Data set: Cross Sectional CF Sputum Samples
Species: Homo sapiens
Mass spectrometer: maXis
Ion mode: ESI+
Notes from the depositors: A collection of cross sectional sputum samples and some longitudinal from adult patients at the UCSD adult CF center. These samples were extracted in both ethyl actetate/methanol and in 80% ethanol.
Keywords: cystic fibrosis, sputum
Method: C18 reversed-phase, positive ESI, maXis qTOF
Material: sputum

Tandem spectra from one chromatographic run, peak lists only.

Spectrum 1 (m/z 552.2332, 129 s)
102.055,246
145.094,405
166.084,364
173.092,1000
213.082,268
219.081,359
222.149,251
228.094,385
231.060,317
240.160,346
243.129,259
256.129,310
263.069,507
316.150,454
334.106,351
353.131,322
380.146,617
552.231,256

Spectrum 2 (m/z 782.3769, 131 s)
120.050,75
186.090,78
199.070,87
204.085,111
244.126,135
266.996,78
330.168,82
341.181,1000
342.190,202
357.214,120
358.219,81
448.211,76
451.221,77
452.233,97
532.694,80
539.273,91
764.368,77
782.384,310

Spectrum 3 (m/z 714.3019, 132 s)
110.075,106
115.085,100
126.051,102
149.856,112
187.146,102
209.105,97
240.163,130
258.106,97
270.153,102
273.159,114
297.109,105
357.263,97
428.229,97
486.231,170
512.202,207
548.157,103
570.008,102
714.303,1000

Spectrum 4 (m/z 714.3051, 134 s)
86.097,98
95.029,110
158.054,104
194.067,103
204.106,100
213.083,97
226.124,97
240.137,143
241.088,109
297.119,115
375.141,135
438.159,109
440.225,110
470.199,97
512.207,138
513.204,97
528.280,97
714.304,1000

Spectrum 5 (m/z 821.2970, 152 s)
187.108,643
245.078,426
277.086,418
334.141,660
341.114,256
392.111,624
414.151,198
470.153,483
488.159,353
509.193,197
599.174,309
617.185,513
617.270,195
618.173,263
635.198,1000
636.201,309
803.290,195
821.299,410

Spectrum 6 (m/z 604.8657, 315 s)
85.041,168
110.070,172
112.080,158
136.079,255
186.076,150
211.157,154
213.126,172
216.152,178
228.134,230
229.124,246
229.155,1000
230.153,234
261.117,162
316.162,174
342.245,158
370.250,265
398.243,252
474.368,160

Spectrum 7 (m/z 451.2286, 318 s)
132.076,90
136.074,103
143.089,78
157.089,109
188.079,84
221.992,91
226.119,100
255.192,88
261.120,84
263.748,103
265.144,112
338.328,78
372.159,75
377.243,79
380.442,75
395.169,151
413.075,81
451.229,1000

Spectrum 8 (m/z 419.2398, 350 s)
100.019,59
135.977,71
148.899,54
149.023,61
152.140,62
158.065,74
183.215,74
196.086,57
221.187,55
227.131,54
236.880,77
238.977,62
245.988,61
261.108,72
266.075,62
321.080,53
417.227,62
419.241,1000

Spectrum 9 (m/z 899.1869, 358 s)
86.097,95
168.065,92
228.126,124
229.155,1000
230.156,163
232.161,88
342.236,95
357.176,92
370.214,99
387.208,89
401.040,89
607.295,109
630.339,92
784.893,92
786.391,89
868.510,153
869.527,128
890.506,112

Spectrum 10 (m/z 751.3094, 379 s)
86.095,77
110.096,83
143.113,77
203.101,79
213.085,77
217.973,88
240.091,89
243.135,78
337.101,345
338.107,177
359.122,83
405.206,91
419.093,82
437.194,1000
437.269,83
438.192,407
438.233,90
439.199,192

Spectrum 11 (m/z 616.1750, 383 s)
187.064,115
237.091,111
327.103,113
337.269,182
337.298,123
344.957,113
393.133,122
403.304,111
437.191,189
554.154,104
556.299,111
557.162,305
557.252,122
558.164,120
567.998,106
614.161,104
614.205,169
616.176,1000

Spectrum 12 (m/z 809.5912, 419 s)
58.941,126
86.095,120
173.178,132
184.074,1000
186.127,124
190.928,120
204.076,134
221.033,136
337.273,144
405.875,148
415.126,115
429.984,120
501.307,130
574.378,138
603.542,136
605.528,163
631.652,115
809.592,148

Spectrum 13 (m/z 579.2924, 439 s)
86.968,63
95.062,70
115.048,60
140.088,60
143.999,67
150.139,85
189.139,63
245.073,65
299.193,90
301.139,1000
302.143,428
303.149,133
319.152,133
325.172,71
337.248,68
340.152,63
493.116,70
565.235,79

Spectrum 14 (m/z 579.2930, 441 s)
121.025,77
133.084,56
149.023,64
168.117,54
205.146,81
237.082,59
283.344,58
301.141,1000
301.196,51
302.138,140
302.185,61
303.185,56
318.134,53
319.155,147
321.198,52
433.255,60
526.292,57
577.274,52

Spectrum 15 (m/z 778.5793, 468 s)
49.017,69
83.084,76
86.103,100
107.090,72
109.100,80
121.027,70
133.104,86
135.003,162
146.984,114
178.856,80
184.074,1000
191.074,72
385.266,132
387.300,77
388.280,70
391.287,73
392.293,73
441.382,74

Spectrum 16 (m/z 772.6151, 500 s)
98.988,66
104.110,64
109.101,107
128.999,56
155.087,56
177.116,57
184.074,1000
185.075,97
204.080,59
206.881,74
213.033,66
264.264,63
337.278,66
366.141,66
629.542,89
630.553,87
684.728,61
769.568,97

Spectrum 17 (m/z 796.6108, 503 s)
125.005,134
146.982,120
160.110,65
184.074,1000
195.004,172
245.231,70
274.095,65
337.280,83
339.287,87
362.271,65
382.225,66
426.204,69
434.331,65
457.229,70
607.545,100
608.563,88
623.485,77
653.544,161

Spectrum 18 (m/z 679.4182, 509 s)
110.102,96
184.070,173
204.054,110
204.111,93
206.912,94
235.917,116
265.171,116
270.994,118
274.220,140
286.303,106
298.990,118
324.932,114
325.197,108
354.949,112
401.378,114
504.325,104
677.361,94
679.421,1000

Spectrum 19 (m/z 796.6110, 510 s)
119.082,63
146.980,100
157.052,59
170.961,63
175.145,69
176.065,56
184.074,1000
185.078,172
185.989,71
195.002,109
268.170,60
381.052,64
461.255,63
545.443,64
564.342,69
606.543,68
654.548,92
655.556,106

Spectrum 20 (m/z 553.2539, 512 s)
73.960,112
115.960,113
118.063,100
119.089,119
120.088,137
123.118,137
135.002,100
148.078,133
178.223,100
250.112,135
329.221,113
367.172,121
379.277,194
408.848,102
411.296,119
419.181,100
441.503,121
553.252,1000

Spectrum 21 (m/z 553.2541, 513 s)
119.082,99
135.001,96
150.066,108
151.142,128
169.048,113
169.079,108
175.008,115
176.070,96
196.867,101
210.150,96
213.997,131
257.063,103
339.221,105
419.179,98
450.162,99
495.122,124
551.350,138
553.255,1000

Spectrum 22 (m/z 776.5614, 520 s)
105.073,195
123.114,108
146.983,101
147.120,93
164.007,254
184.074,1000
185.074,229
264.263,122
339.281,98
356.108,102
361.278,229
385.266,182
386.268,125
387.287,152
418.312,94
597.484,116
731.499,178
774.535,164

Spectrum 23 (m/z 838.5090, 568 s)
124.998,148
175.177,193
184.073,1000
185.076,284
358.005,148
474.663,141
499.173,198
651.529,155
652.538,217
721.480,284
722.487,146
733.404,150
780.552,578
782.549,186
784.578,160
789.031,150
835.580,282
836.656,224

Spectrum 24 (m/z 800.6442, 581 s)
120.968,119
125.001,103
146.986,74
162.971,81
164.008,137
184.073,1000
185.075,112
186.076,115
195.001,120
207.994,77
375.285,82
677.562,85
757.244,86
757.519,89
796.606,77
797.530,78
798.632,83
800.644,126

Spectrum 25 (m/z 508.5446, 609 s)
90.975,195
135.000,171
204.910,119
235.076,133
254.257,133
256.260,205
276.983,124
296.288,119
312.332,131
335.218,148
360.145,124
365.127,129
372.161,121
378.751,121
409.476,136
506.372,129
506.525,152
508.546,1000

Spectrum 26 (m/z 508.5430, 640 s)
82.945,193
97.069,223
104.008,157
148.013,170
162.971,165
163.965,145
176.073,150
184.889,206
200.855,183
236.131,155
256.268,216
285.292,160
315.195,185
402.818,150
454.539,147
464.857,147
488.395,147
508.544,1000

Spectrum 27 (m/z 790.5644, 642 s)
135.004,126
146.985,247
184.074,1000
184.110,124
186.123,163
191.017,150
198.986,128
216.932,143
226.953,171
293.912,158
302.013,145
319.129,158
339.287,180
340.298,135
441.822,141
601.510,128
605.560,291
606.495,128

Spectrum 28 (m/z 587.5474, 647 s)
80.951,60
82.946,70
105.069,62
108.078,74
148.015,63
158.962,66
162.053,62
177.111,71
198.857,66
206.894,72
264.278,78
284.805,68
319.917,61
352.904,60
358.042,66
380.866,71
448.191,70
587.546,1000

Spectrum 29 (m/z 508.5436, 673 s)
90.986,164
109.101,162
132.995,159
169.986,146
176.065,151
179.074,167
202.012,178
228.236,236
254.048,154
256.255,154
258.280,151
268.295,159
282.318,141
284.304,196
307.988,156
325.904,167
505.318,141
508.544,1000

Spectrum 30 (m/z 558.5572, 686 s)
87.052,194
140.062,197
162.049,340
216.919,933
218.914,311
226.950,714
230.047,209
266.844,254
294.935,346
297.162,213
315.103,213
352.804,184
354.999,194
355.051,197
371.161,190
422.953,194
515.061,222
558.559,1000

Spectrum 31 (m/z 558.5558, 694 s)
90.977,168
125.949,136
171.024,158
189.027,201
209.074,148
216.925,201
226.954,249
229.083,138
262.108,141
266.849,151
273.175,181
294.055,151
295.105,168
318.784,141
365.130,148
425.065,161
556.526,143
558.555,1000

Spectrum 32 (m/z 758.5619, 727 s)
117.091,96
149.035,134
170.037,120
184.072,1000
216.924,233
226.948,123
233.019,214
243.023,96
276.959,106
276.982,106
289.040,108
296.055,122
307.049,108
337.276,101
342.866,118
352.810,110
354.013,99
470.980,111

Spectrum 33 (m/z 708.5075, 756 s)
184.096,177
190.028,153
208.891,172
216.923,334
230.043,157
298.978,193
369.048,153
436.912,157
495.271,332
551.320,649
552.329,272
553.349,169
607.385,1000
608.383,403
609.394,236
663.452,635
664.449,666
665.461,212

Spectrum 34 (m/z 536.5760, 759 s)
80.953,180
81.067,168
124.115,217
162.054,171
189.028,191
216.925,284
223.850,180
233.023,313
256.914,171
265.933,183
281.297,238
282.284,322
283.279,174
299.299,246
401.901,177
450.492,188
471.313,197
536.571,1000

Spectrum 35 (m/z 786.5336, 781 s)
96.973,136
124.087,299
147.018,157
184.073,1000
185.079,233
190.018,146
216.920,203
226.953,345
253.924,125
322.907,129
331.237,174
333.193,150
385.872,127
400.826,127
412.848,184
514.970,138
594.907,142
602.505,127

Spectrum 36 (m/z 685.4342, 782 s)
87.044,115
89.064,151
107.964,106
115.146,113
158.965,162
160.035,113
166.097,106
189.055,108
197.821,103
216.920,374
223.952,153
226.958,197
232.086,113
268.956,130
347.951,113
500.365,106
508.114,111
685.437,1000

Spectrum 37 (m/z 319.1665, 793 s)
107.059,82
108.977,80
151.047,81
213.113,427
214.115,82
223.158,91
230.134,84
236.098,82
237.109,236
238.118,156
241.097,85
249.114,91
263.113,116
264.117,107
277.152,82
278.136,330
302.155,106
319.165,1000

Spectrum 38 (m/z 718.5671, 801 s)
86.099,137
184.073,1000
185.077,222
217.932,142
327.992,142
345.774,150
347.157,126
368.384,120
380.288,144
384.334,131
393.997,122
456.290,105
491.175,107
494.211,142
544.667,113
577.508,257
623.698,133
639.722,109
